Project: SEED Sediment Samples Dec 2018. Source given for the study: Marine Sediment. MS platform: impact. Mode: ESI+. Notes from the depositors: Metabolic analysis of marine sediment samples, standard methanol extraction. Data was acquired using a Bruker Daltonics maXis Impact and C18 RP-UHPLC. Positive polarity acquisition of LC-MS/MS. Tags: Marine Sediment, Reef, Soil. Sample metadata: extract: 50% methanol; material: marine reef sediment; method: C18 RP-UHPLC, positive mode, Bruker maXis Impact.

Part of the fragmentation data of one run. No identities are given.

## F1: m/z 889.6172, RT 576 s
(889.6169, 999)
(890.0167, 8)

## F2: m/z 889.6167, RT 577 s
(889.6172, 999)
(890.0176, 9)

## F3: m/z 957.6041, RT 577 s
(889.6171, 999)
(890.6204, 492)
(954.6890, 239)
(953.6844, 191)
(891.6242, 143)
(955.6898, 89)
(957.6146, 54)

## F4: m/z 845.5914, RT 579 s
(845.5923, 999)
(845.9814, 15)
(846.0809, 10)

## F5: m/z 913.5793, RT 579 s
(845.5905, 999)
(846.5954, 496)
(847.5972, 141)
(910.6615, 49)
(909.6584, 43)

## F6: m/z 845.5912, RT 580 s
(845.5914, 999)

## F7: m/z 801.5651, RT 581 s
(801.5660, 999)
(801.9451, 9)
(802.0426, 5)

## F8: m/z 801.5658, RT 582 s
(801.5664, 999)
(801.9459, 13)
(802.0427, 8)

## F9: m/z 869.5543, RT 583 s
(801.5658, 999)
(802.5677, 478)
(869.5662, 372)
(226.9494, 201)
(803.5707, 118)
(866.6395, 92)
(200.9500, 69)
(865.6304, 67)
(362.9235, 62)
(336.9251, 62)
(158.9620, 53)
(430.9082, 34)
(394.8870, 30)

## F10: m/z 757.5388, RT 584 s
(757.5397, 999)
(757.9078, 11)
(758.0027, 7)

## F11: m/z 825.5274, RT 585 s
(757.5391, 999)
(758.5419, 467)
(759.5449, 115)
(226.9498, 43)

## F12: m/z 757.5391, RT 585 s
(757.5392, 999)

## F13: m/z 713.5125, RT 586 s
(713.5131, 999)

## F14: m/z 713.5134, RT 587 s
(713.5136, 999)
(713.8709, 9)

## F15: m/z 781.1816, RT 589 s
(781.1825, 999)
(226.9496, 49)
(200.9515, 43)
(158.9626, 40)
(216.9215, 36)
(713.5081, 31)
(378.9132, 22)
(779.1610, 17)
(779.4982, 17)
(90.9783, 16)
(174.9509, 16)
(778.1467, 15)
(778.4849, 15)
(778.8089, 14)
(336.9237, 13)
(227.1993, 13)
(310.9248, 12)
(320.8629, 10)
(362.9304, 10)
(378.8260, 10)
(311.9272, 9)
(714.5148, 9)

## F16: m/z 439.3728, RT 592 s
(439.3708, 999)
(437.2303, 334)
(437.1945, 135)
(184.8875, 103)
(186.8865, 36)

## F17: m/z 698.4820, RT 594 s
(698.4805, 999)
(226.9503, 505)
(158.9635, 143)
(200.9530, 84)
(695.4581, 64)
(90.9765, 64)
(362.9253, 47)
(218.9163, 43)
(216.9190, 25)
(694.9570, 21)
(326.8929, 18)
(373.2297, 18)
(227.9571, 15)
(358.8565, 15)

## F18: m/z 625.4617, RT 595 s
(625.4613, 999)
(622.0245, 986)
(623.0284, 250)
(540.0025, 112)
(226.9486, 68)
(477.9882, 58)
(158.9617, 45)
(558.0114, 39)
(216.9213, 35)
(393.9662, 32)

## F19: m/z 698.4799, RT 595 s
(698.4816, 999)
(226.9500, 508)
(158.9638, 123)
(200.9504, 104)
(90.9759, 61)
(695.4622, 53)
(362.9244, 39)
(695.5076, 29)
(696.4352, 23)
(218.9174, 22)
(294.9364, 18)
(430.8420, 18)
(430.9172, 18)
(695.9672, 18)
(352.8963, 16)
(268.9334, 16)

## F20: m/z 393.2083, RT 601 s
(393.2058, 999)
(90.9761, 115)
(391.1979, 115)
(158.9617, 111)
(226.9473, 95)

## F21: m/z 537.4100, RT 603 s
(200.9506, 999)
(256.2614, 389)
(537.4058, 357)
(311.2932, 291)
(282.2782, 215)
(284.2915, 151)
(283.2618, 147)
(535.3201, 72)
(216.9208, 63)
(64.9780, 63)
(158.9657, 51)
(336.9337, 48)
(226.9448, 45)
(312.2982, 43)
(226.8773, 38)

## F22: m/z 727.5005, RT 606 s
(727.5039, 999)
(226.9494, 159)
(320.8648, 81)
(216.9209, 80)
(158.9619, 69)
(685.4340, 52)
(252.8712, 33)
(388.8546, 30)
(200.9511, 28)
(218.9174, 25)
(456.8379, 24)
(725.4545, 20)
(704.4385, 19)
(686.4250, 18)
(352.8980, 18)
(318.8661, 16)
(362.9234, 15)
(90.9743, 14)
(704.7772, 14)

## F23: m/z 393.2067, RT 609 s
(393.2061, 999)
(158.9615, 131)
(90.9761, 82)
(391.1940, 65)
(226.9506, 32)

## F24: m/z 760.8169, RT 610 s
(226.9509, 999)
(216.9211, 375)
(352.8959, 257)
(158.9618, 246)
(218.9198, 202)
(420.8821, 201)
(362.9242, 154)
(200.9507, 135)
(90.9767, 102)
(294.9376, 67)
(422.8765, 58)
(758.5146, 56)
(336.9236, 55)
(354.8939, 54)
(488.8807, 54)
(757.5414, 54)
(284.9104, 48)
(758.9935, 48)
(430.9070, 40)
(757.4869, 36)
(421.8831, 31)

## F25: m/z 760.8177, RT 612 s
(226.9498, 999)
(216.9214, 388)
(158.9624, 225)
(352.8936, 180)
(420.8848, 141)
(362.9257, 135)
(218.9167, 115)
(422.8788, 87)
(757.5344, 81)
(200.9519, 80)
(354.8928, 74)
(488.8661, 71)
(227.9520, 52)
(90.9786, 52)
(294.9370, 52)
(430.9120, 45)
(404.9101, 40)
(757.0242, 40)
(336.9245, 38)

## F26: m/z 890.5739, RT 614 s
(226.9502, 999)
(890.5688, 971)
(216.9217, 494)
(352.8954, 363)
(362.9246, 206)
(420.8810, 183)
(200.9473, 157)
(412.8524, 153)
(158.9634, 145)
(310.9236, 114)
(294.9336, 105)
(825.0321, 96)
(354.9025, 95)
(472.8954, 86)
(218.9201, 86)
(488.8765, 82)
(750.4512, 82)
(548.8271, 78)
(750.9554, 76)
(336.9241, 75)
(824.5152, 66)
(342.8785, 65)

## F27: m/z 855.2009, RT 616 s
(855.1992, 999)
(226.9498, 442)
(378.9111, 224)
(158.9623, 180)
(310.9255, 156)
(200.9499, 153)
(216.9202, 142)
(446.8995, 107)
(853.5475, 99)
(362.9240, 84)
(514.8853, 80)
(824.5244, 67)
(242.9393, 62)
(352.8929, 56)
(174.9533, 56)
(336.9243, 55)
(294.9339, 47)
(825.0358, 43)
(524.8152, 43)
(582.8637, 42)
(412.8517, 41)
(218.9206, 36)

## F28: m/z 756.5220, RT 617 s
(756.5216, 999)
(226.9496, 531)
(216.9216, 228)
(352.8969, 124)
(158.9636, 117)
(420.8831, 65)
(362.9257, 62)
(218.9202, 54)
(200.9502, 53)
(712.3868, 37)
(753.4847, 36)
(336.9245, 34)
(90.9761, 32)
(404.9126, 25)
(430.9077, 25)
(488.8660, 22)
(754.4919, 21)
(754.0171, 20)
(346.8604, 18)

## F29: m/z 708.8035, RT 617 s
(200.9504, 999)
(158.9629, 240)
(336.9234, 222)
(226.9487, 217)
(707.1666, 184)
(216.9217, 111)
(242.9327, 109)
(174.9511, 70)
(378.9063, 64)
(404.9110, 62)
(300.8969, 62)
(90.9774, 61)
(705.7712, 56)
(352.8933, 51)
(310.9230, 50)
(706.9492, 50)
(232.9110, 49)
(705.4755, 47)
(320.8549, 46)
(362.9411, 46)

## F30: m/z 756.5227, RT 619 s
(756.5228, 999)
(226.9499, 729)
(216.9211, 485)
(158.9627, 182)
(200.9492, 164)
(352.8930, 128)
(218.9166, 100)
(753.4915, 96)
(754.4985, 70)
(753.9954, 67)
(284.9137, 54)
(420.8836, 50)
(227.9529, 47)
(294.9336, 42)
(712.3762, 40)
(362.9237, 34)
(336.9320, 31)
(446.9022, 31)
(404.9246, 31)
(723.4142, 28)
(713.3973, 28)
